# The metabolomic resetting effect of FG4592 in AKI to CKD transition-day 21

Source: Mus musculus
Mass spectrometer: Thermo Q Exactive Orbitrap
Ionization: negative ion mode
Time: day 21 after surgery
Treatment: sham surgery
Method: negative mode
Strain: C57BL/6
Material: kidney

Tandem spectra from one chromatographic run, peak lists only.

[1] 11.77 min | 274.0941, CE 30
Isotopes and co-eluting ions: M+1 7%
56.900=24
70.101=29
89.023=1000
100.039=30
116.927=959
117.927=565
118.926=121
142.050=51
177.903=144
196.894=49
202.071=44
255.875=35
274.095=814

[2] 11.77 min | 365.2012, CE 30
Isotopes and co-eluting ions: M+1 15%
58.018=13
61.987=20
65.907=15
94.979=61
104.035=15
108.142=13
365.200=1000

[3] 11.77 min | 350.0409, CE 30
61.987=1000
116.927=210
191.068=114
234.941=22

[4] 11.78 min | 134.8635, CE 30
92.024=1000
99.924=196
107.035=78
134.865=436

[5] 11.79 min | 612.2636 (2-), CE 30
85.028=303
95.012=79
99.008=66
101.023=61
113.023=812
127.039=60
165.628=51
283.266=85
494.218=1000
494.723=373
503.222=446
503.728=69
524.231=242
582.253=96
582.755=74
593.231=81
765.395=67
887.413=167
888.422=67
927.443=193
928.448=64
989.440=585
990.451=210
1007.452=182
1008.461=78
1031.463=90
1049.473=632
1050.480=308

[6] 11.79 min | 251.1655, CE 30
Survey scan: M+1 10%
50.009=68
57.033=80
66.004=83
79.909=96
251.166=1000

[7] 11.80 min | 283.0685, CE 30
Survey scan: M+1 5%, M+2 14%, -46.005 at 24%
80.964=1000

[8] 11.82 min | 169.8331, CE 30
128.034=26
132.867=327
134.864=1000
169.833=356

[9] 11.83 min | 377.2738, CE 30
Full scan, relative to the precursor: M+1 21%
96.959=604
124.006=1000
221.126=568

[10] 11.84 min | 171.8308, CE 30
74.023=112
99.924=75
103.038=21
115.919=175
127.075=49
127.111=26
130.086=287
134.864=736
136.862=1000
144.044=48
154.946=244
168.791=24
171.831=503

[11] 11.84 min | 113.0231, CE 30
57.033=21
68.994=1000
69.033=39
85.003=79
85.028=82
113.023=48

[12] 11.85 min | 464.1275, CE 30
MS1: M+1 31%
61.987=1000
378.235=20

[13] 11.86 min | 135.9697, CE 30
65.013=19
65.997=56
66.008=21
80.964=128
92.024=349
92.049=102
93.033=565
93.045=127
94.029=20
99.924=190
108.044=61
109.003=358
135.970=1000

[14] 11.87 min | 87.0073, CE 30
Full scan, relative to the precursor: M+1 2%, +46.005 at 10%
51.721=20
52.183=22
53.843=22
58.712=19
59.012=51
65.440=23
87.007=1000

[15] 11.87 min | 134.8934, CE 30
92.024=44
99.924=13
134.894=1000

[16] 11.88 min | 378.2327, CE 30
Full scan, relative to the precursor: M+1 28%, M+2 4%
58.911=5
62.886=6
141.821=7
204.051=6
378.233=1000

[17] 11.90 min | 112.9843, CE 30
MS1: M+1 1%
57.033=25
68.994=1000
69.033=36
85.003=90
85.028=92
112.985=60

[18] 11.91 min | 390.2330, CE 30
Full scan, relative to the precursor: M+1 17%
61.987=11
156.027=10
169.102=13
198.113=12
216.911=12
365.990=11
390.233=1000

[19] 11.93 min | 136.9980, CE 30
65.997=74
93.033=1000
93.044=227
94.028=88
99.924=167
109.003=731

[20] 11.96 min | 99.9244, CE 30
57.033=66
59.012=28
71.012=39
73.028=43
99.924=1000

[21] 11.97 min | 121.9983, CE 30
61.987=184
65.997=168
66.033=101
79.029=26
94.028=1000
94.979=31
95.013=254
121.999=95

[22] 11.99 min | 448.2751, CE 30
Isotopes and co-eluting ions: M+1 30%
238.821=10
240.040=11
265.793=12
269.034=134
270.035=77
271.031=18
381.232=54
448.275=1000

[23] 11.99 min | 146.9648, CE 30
55.017=23
57.974=56
59.012=90
61.987=1000
71.012=22
75.007=24
118.028=31
120.065=72
129.018=26

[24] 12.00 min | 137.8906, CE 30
65.997=46
68.013=24
93.033=417
93.044=104
94.028=111
94.036=52
99.924=86
109.003=340
123.032=21
137.891=1000

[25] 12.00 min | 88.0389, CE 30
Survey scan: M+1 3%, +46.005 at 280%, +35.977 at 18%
59.012=71
71.012=56
88.039=1000

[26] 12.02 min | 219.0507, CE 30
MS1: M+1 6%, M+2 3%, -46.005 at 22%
72.071=162
88.039=974
112.984=686
146.081=1000
172.957=701
175.112=332

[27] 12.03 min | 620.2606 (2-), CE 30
85.682=39
87.759=47
92.674=72
113.059=93
116.927=107
160.460=52
165.293=47
196.761=49
261.236=54
331.756=49
471.214=70
581.245=231
943.454=64
962.458=57
1181.510=1000
1182.510=525
1183.503=79

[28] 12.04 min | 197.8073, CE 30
53.065=25
72.008=294
113.935=34
125.015=167
130.086=32
130.991=59
134.864=147
137.015=116
151.060=245
153.090=45
160.841=354
162.054=56
162.838=882
178.893=50
180.076=37
181.006=588
197.808=1000

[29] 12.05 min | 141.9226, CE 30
99.924=1000
100.925=72
109.933=108
141.923=117

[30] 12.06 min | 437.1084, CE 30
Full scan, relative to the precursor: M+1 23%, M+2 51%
61.987=1000
120.898=151
209.838=166
250.212=160
269.036=638
288.781=165

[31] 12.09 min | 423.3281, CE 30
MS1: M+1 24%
60.979=5
61.987=255
94.979=6
124.006=7
148.836=5
152.994=6
156.000=6
157.072=6
205.160=254
206.163=13
276.909=7
423.328=1000

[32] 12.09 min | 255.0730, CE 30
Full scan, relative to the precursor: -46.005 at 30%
66.008=62
109.921=61
119.049=78
129.976=69
181.071=85
219.846=1000

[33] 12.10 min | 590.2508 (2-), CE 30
85.028=410
95.012=132
99.007=125
101.023=253
113.023=794
125.023=74
127.039=70
129.018=63
143.033=67
187.149=128
231.139=103
471.215=290
471.718=163
480.222=117
493.210=147
493.712=70
581.246=1000
581.748=630
582.247=148
755.278=88
781.387=642
782.388=260
799.399=141
931.356=113
943.440=410
944.444=210
961.449=405
962.455=238

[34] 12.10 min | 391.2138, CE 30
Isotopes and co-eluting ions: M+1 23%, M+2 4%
53.031=706
61.987=951
124.006=1000

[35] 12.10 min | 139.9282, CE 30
68.012=27
96.007=61
96.044=121
97.930=1000
98.023=103
99.924=92
107.937=59
111.007=67
112.039=26
139.928=102

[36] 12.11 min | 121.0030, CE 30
61.987=432
65.997=723
66.033=43
93.033=41
94.028=1000
108.020=34
121.004=312

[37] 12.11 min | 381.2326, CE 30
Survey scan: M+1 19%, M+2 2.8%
79.956=10
94.979=56
363.221=7
381.233=1000

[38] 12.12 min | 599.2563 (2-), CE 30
83.980=79
85.028=510
101.023=237
113.023=1000
116.927=371
121.469=102
233.155=131
234.862=120
307.564=113
373.042=98
480.222=150
590.249=964
590.750=506
799.394=675
800.391=358
961.447=209
979.455=436
980.437=161
1131.465=114

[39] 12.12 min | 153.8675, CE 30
66.008=21
66.033=22
69.992=18
78.876=16
78.889=20
82.028=78
85.003=23
96.007=23
98.023=29
109.028=238
109.065=21
109.075=23
110.060=94
111.019=29
112.039=23
120.896=314
121.895=97
123.044=109
123.897=21
124.039=125
126.018=256
126.055=29
153.868=1000

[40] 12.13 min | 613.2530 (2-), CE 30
85.028=366
92.671=118
95.012=66
101.022=118
113.023=865
117.928=64
283.266=227
471.215=455
471.717=294
480.222=87
480.312=257
493.213=93
493.709=73
581.246=1000
581.748=743
590.753=90
635.117=68
781.383=684
782.380=274
799.390=283
931.354=83
943.442=437
944.441=211
961.449=646
962.447=81
1128.863=64
1181.502=422
1182.519=275

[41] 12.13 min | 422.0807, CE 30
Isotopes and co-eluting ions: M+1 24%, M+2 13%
61.987=1000

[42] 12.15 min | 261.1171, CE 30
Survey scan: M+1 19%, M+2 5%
96.959=1000
261.117=232

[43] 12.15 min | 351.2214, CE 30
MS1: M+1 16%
61.987=217
79.956=17
94.979=17
116.928=21
165.869=14
187.799=16
190.186=18
191.068=108
218.845=16
289.887=16
304.965=19
338.303=17
351.222=1000

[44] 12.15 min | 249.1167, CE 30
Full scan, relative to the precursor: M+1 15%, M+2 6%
96.959=1000
249.117=360

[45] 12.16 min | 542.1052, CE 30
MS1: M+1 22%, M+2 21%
61.987=1000
255.234=119
256.236=164

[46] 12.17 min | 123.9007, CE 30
66.033=126
67.029=21
68.012=25
78.033=23
80.049=63
82.028=76
94.028=1000
95.013=125
95.032=33
96.044=191
122.023=32
123.901=675

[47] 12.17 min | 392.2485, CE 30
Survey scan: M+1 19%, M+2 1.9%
347.013=23
392.249=1000

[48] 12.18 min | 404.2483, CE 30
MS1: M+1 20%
61.987=9
79.956=9
226.987=91
244.996=7
269.035=87
359.085=9
404.249=1000

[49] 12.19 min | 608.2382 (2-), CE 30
92.674=27
131.275=21
131.285=51
1181.244=27
1181.510=1000
1182.515=440
1183.519=123

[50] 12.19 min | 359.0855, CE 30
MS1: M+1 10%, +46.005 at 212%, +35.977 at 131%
94.979=23
208.975=128
210.955=26
226.987=1000
227.986=41
244.998=43
251.024=44
269.034=780
270.034=35
287.046=29
329.032=70
344.055=113

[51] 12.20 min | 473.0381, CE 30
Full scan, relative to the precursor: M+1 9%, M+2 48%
61.987=649
95.098=35
98.900=33
182.986=38
202.955=36
226.044=37
226.071=40
304.932=77
304.965=1000
305.967=163
322.978=44
347.012=888
348.012=53
400.292=37
419.052=346
